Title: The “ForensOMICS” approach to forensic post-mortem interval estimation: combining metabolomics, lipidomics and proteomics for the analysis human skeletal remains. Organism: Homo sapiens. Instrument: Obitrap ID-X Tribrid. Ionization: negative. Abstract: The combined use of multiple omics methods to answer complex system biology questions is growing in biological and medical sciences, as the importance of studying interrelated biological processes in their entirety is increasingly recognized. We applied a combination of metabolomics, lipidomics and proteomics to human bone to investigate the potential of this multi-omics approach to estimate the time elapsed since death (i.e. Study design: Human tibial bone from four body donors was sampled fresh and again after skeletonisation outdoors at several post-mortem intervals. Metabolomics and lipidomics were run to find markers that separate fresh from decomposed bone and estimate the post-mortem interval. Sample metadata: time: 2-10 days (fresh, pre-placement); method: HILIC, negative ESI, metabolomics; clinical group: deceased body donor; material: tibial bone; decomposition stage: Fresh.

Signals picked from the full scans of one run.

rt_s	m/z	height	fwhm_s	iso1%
426	697.408	5.2e4	14	-
426	796.594	4.7e4	8	81
426	460.308	4.4e4	8	-
426	422.111	4.2e4	6	-
426	637.322	3.7e4	14	-
426	612.298	3.5e4	5	-
426	446.261	3.3e4	22	-
426	506.859	3.2e4	20	-
426	700.478	3.0e4	2	-
426	596.479	1.6e5	5	-
426	573.482	1.3e5	5	36
426	686.427	1.0e5	34	-
426	558.463	9.5e4	4	-
426	534.282	8.9e4	8	-
426	397.087	3.9e4	9	-
426	471.280	3.4e4	7	-
426	536.280	3.3e4	8	-
426	1097.698	3.0e4	6	-
427	642.376	1.6e5	33	56
427	919.705	5.1e4	7	58
427	362.939	5.0e4	8	-
427	785.590	4.6e4	11	-
427	656.823	4.4e4	11	-
427	375.208	3.9e4	6	-
427	379.351	3.7e4	10	-
427	600.329	3.3e4	11	-
427	530.865	3.2e4	8	-
427	688.389	1.4e5	52	59
427	396.889	5.8e4	8	-
427	491.400	3.8e4	5	-
427	991.741	3.6e4	4	-
427	594.853	3.3e4	8	-
427	391.250	3.2e4	7	-
427	624.865	3.2e4	14	-
428	681.505	1.6e5	6	62
428	477.268	1.6e5	3	26
428	405.302	1.5e5	15	28
428	705.528	1.3e5	4	61
428	531.348	1.3e5	3	-
428	445.219	1.2e5	6	26
